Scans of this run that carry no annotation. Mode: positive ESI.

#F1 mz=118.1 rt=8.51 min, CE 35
72.0,100
101.0,2
99.9,2

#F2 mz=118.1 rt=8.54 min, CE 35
72.0,100
100.0,2
101.0,2

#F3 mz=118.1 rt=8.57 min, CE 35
72.0,100
100.0,3
100.9,2

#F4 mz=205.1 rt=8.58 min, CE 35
189.1,100
145.1,94
160.1,54
74.1,28
75.0,23
144.1,23
121.0,18
120.1,16
188.0,16
103.1,15
159.2,13
102.1,13
183.1,8
162.3,8
165.1,7
116.1,5
161.6,4
178.2,4
119.3,3
196.9,2
118.0,2
88.1,2
134.3,2
90.1,2
164.4,2
73.2,1
114.6,1
166.8,1
146.0,1
71.9,1

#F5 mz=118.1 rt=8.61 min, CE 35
72.0,100
100.1,3
101.1,2

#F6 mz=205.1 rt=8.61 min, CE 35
189.2,100
145.1,91
160.0,54
73.9,28
144.1,22
121.2,21
120.1,20
74.9,20
103.0,14
159.2,13
188.1,12
102.0,11
183.0,8
165.1,8
162.1,8
178.2,4
119.0,4
116.2,3
161.2,2
146.1,2
173.9,2
164.4,2
197.1,2
117.9,2
88.1,2
143.0,1
163.1,1
89.1,1
157.8,1
72.1,1

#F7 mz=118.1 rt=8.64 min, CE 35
72.0,100
101.1,3
99.9,3

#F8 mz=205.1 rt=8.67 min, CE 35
189.1,100
145.1,92
159.9,58
74.0,27
75.1,23
144.0,21
120.1,19
121.1,19
103.0,17
102.0,14
188.1,11
165.0,9
182.9,8
162.2,6
178.1,3
119.3,3
116.1,3
118.0,3
161.4,2
158.3,2
72.9,2
85.1,2
71.9,1
163.2,1
191.2,1
88.1,1
164.1,1
147.0,1
171.1,1
174.1,1

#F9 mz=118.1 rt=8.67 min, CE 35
72.0,100
100.0,5
101.0,3
97.4,1
90.1,1

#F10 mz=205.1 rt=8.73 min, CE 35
189.2,100
145.1,85
160.1,48
74.0,32
121.0,26
75.1,21
144.0,19
103.1,16
120.1,15
188.1,13
102.0,8
165.1,8
159.2,7
162.1,6
182.9,6
178.1,4
116.1,4
119.1,4
118.1,2
164.4,2
161.1,2
185.1,1
196.9,1
88.0,1
134.1,1
147.1,1

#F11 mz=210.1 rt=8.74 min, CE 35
192.9,100
174.9,8
195.2,3
182.1,2
169.0,2

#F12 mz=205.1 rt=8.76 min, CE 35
189.1,100
145.1,85
160.1,49
73.9,31
121.1,23
144.1,22
75.1,20
120.1,17
188.1,16
102.1,14
103.1,13
165.1,11
159.1,11
183.0,6
162.1,5
119.1,4
116.1,4
161.3,3
178.2,3
196.9,2
72.0,2
85.0,2
118.1,2
134.1,1
146.1,1

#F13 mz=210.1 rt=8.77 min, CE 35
192.9,100
175.0,7
195.2,2
169.0,2

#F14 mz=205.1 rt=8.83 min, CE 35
189.2,100
145.1,86
160.1,45
74.0,26
144.1,20
120.1,18
75.0,18
121.1,17
188.1,14
102.0,13
103.1,12
162.1,9
182.8,9
158.9,8
165.2,8
178.0,5
116.0,4
161.1,3
119.0,3
118.0,3
164.3,3
72.0,2
143.4,2
170.4,2
146.1,1
174.1,1

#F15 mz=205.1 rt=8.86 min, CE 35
189.1,100
145.0,88
159.9,50
74.0,29
121.1,23
144.2,21
75.1,21
188.0,18
103.1,18
120.1,17
102.0,16
164.8,11
183.0,10
162.1,6
178.1,5
118.0,5
116.1,4
170.2,3
161.2,3
72.0,3
146.2,2
119.2,2
196.9,2
158.3,2
88.1,1
99.0,1
181.9,1
163.4,1
122.9,1
153.4,1
85.1,1
147.0,1

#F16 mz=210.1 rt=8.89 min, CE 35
193.0,100
175.1,8
169.1,2
195.1,2
182.2,1

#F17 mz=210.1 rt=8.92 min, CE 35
192.9,100
174.9,8
169.1,2
195.1,1

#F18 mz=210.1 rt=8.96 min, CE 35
193.1,100
192.4,11
175.0,8
195.2,2
169.1,2
182.3,1

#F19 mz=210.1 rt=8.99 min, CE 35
192.9,100
174.9,8
195.2,2
169.1,1
187.0,1
182.3,1

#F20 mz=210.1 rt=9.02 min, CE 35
192.9,100
175.0,8
169.0,2
195.2,2
168.2,1
187.0,1
182.1,1

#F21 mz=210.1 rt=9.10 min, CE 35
192.9,100
175.2,8
195.2,4
169.1,4
182.1,2
187.0,2
168.0,1

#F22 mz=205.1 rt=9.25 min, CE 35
188.0,100
144.0,98
159.0,60
74.0,46
120.0,34
102.0,27
187.1,23
161.1,12
181.7,9
177.1,7
148.9,6
145.0,6
118.0,5
169.2,5
163.1,4
160.4,4
166.1,4
170.0,3
127.1,3
196.2,3
72.1,3
88.0,3
195.5,2
143.0,2
115.0,2
164.1,2
189.9,2
146.0,2
135.2,2
175.2,1
193.1,1
83.9,1
183.7,1
121.2,1
85.1,1
101.4,1

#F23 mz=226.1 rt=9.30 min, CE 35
208.8,100
162.9,12
185.0,3
180.1,2
226.1,1
170.1,1
211.2,1
202.9,1

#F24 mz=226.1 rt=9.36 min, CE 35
208.8,100
163.0,11
180.1,2
185.0,1

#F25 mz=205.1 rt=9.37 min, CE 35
144.1,100
188.1,96
159.0,56
74.1,39
187.1,38
120.1,29
160.9,25
181.8,23
102.1,21
177.1,11
196.0,10
166.1,9
145.1,8
163.1,7
164.1,6
118.1,6
175.0,5
127.1,5
149.0,5
169.1,5
183.9,3
146.2,3
142.4,3
72.1,3
190.1,3
85.0,3
170.1,3
109.0,3
135.2,2
193.0,2
115.1,2
133.1,2
73.4,2
204.9,2
83.0,2
87.0,2

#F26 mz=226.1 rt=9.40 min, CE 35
208.9,100
163.1,10
180.1,2
184.9,2
162.4,1

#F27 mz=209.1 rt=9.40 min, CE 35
163.0,100
191.0,49
193.1,29
167.1,12
181.1,9
168.0,9
145.1,9
192.1,8
151.1,7
164.2,7
153.0,7
165.1,6
149.2,6
185.9,5
200.0,5
135.1,4
188.3,4
209.0,4
197.1,3
127.1,3
133.2,3
147.1,2
109.1,2
123.9,2
100.1,2
139.2,2
173.2,2
166.1,2
123.0,2
194.2,2
177.0,2
189.1,2
186.7,2
107.1,1
179.1,1
150.0,1

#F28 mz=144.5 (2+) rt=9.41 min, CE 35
132.9,100
124.0,80
141.9,18
153.3,12
121.5,11
126.1,8
112.4,7
135.5,7
84.9,6
98.1,5
102.0,4
115.1,4
130.4,4
101.0,4
110.0,3
99.1,2
100.2,2
127.0,2
109.4,2
103.2,2
120.5,2
129.3,2
84.0,1
144.5,1
116.2,1
201.1,1

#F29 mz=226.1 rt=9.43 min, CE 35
208.9,100
163.0,13
208.3,11
180.1,2

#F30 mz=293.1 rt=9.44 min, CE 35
247.1,100
264.9,11
264.2,4
275.2,2
201.0,1

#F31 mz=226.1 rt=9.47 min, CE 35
209.0,100
162.9,14
208.3,13
180.0,2
184.3,1

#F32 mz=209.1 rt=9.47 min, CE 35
163.0,100
191.1,29
193.1,17
145.0,13
181.2,6
192.0,6
151.1,6
168.0,5
165.1,4
167.1,4
186.1,4
209.0,3
153.3,3
164.1,2
152.6,2
135.1,2
139.1,2
149.2,2
133.1,2
109.2,2
197.2,2
189.2,2
173.2,2
127.0,2
199.8,1
100.2,1
195.1,1
141.2,1
147.1,1
121.1,1
180.3,1
177.1,1
112.8,1
194.0,1

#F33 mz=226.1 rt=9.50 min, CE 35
208.9,100
162.9,12
180.1,2

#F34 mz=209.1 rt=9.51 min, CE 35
163.0,100
191.1,29
193.0,16
145.1,10
167.1,6
181.1,6
151.2,5
165.0,5
192.1,5
149.0,4
186.1,3
152.9,3
168.0,3
173.1,2
124.0,2
194.2,2
200.2,2
163.9,2
185.5,2
135.0,2
189.2,2
188.4,1
121.1,1
209.1,1
112.9,1
133.1,1
107.1,1
137.1,1
109.1,1
127.2,1
123.1,1
144.1,1
140.7,1
177.2,1
111.1,1

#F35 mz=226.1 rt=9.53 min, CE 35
208.9,100
163.0,13
180.1,2
145.1,1

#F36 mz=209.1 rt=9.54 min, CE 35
162.9,100
191.0,26
193.1,14
145.0,12
167.2,6
181.2,5
151.2,5
192.3,4
149.1,4
168.0,4
152.9,3
165.0,3
173.1,2
188.4,2
209.0,2
200.2,2
164.1,2
124.0,2
186.0,2
150.2,1
127.1,1
109.1,1
133.1,1
135.3,1
194.1,1
196.9,1
147.1,1
111.0,1
140.6,1
113.1,1
125.2,1
194.9,1
166.1,1
171.0,1

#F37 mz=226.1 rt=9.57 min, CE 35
208.9,100
163.0,11
180.2,2

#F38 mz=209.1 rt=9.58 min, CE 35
162.9,100
191.1,20
193.1,12
145.1,12
167.2,6
192.1,5
165.1,4
181.2,4
151.2,3
188.2,3
153.1,3
168.0,2
149.1,2
200.2,2
186.1,2
209.1,2
133.1,2
190.5,2
173.1,2
197.2,1
164.0,1
124.1,1
177.2,1
189.2,1
166.1,1
109.2,1

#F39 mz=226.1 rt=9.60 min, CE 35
208.8,100
162.9,12
180.1,2
144.9,1

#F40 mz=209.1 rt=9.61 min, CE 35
163.0,100
191.1,22
193.0,12
145.0,11
192.2,4
181.1,4
167.1,3
151.2,3
208.9,3
165.0,3
153.1,3
185.9,2
188.4,2
168.0,2
149.1,2
127.0,2
200.0,2
135.2,2
139.2,2
173.1,1
147.2,1
194.2,1
177.0,1
125.2,1
109.0,1
164.0,1
121.1,1

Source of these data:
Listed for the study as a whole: Medicago truncatula, blank sample
Mass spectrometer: LTQ-Orbitrap XL (Thermo Fisher Scientific)
Sample: cultivar: Jemalong A17; tissue: shoot; organism: Medicago truncatula; treatment: 18O-labeled
Study: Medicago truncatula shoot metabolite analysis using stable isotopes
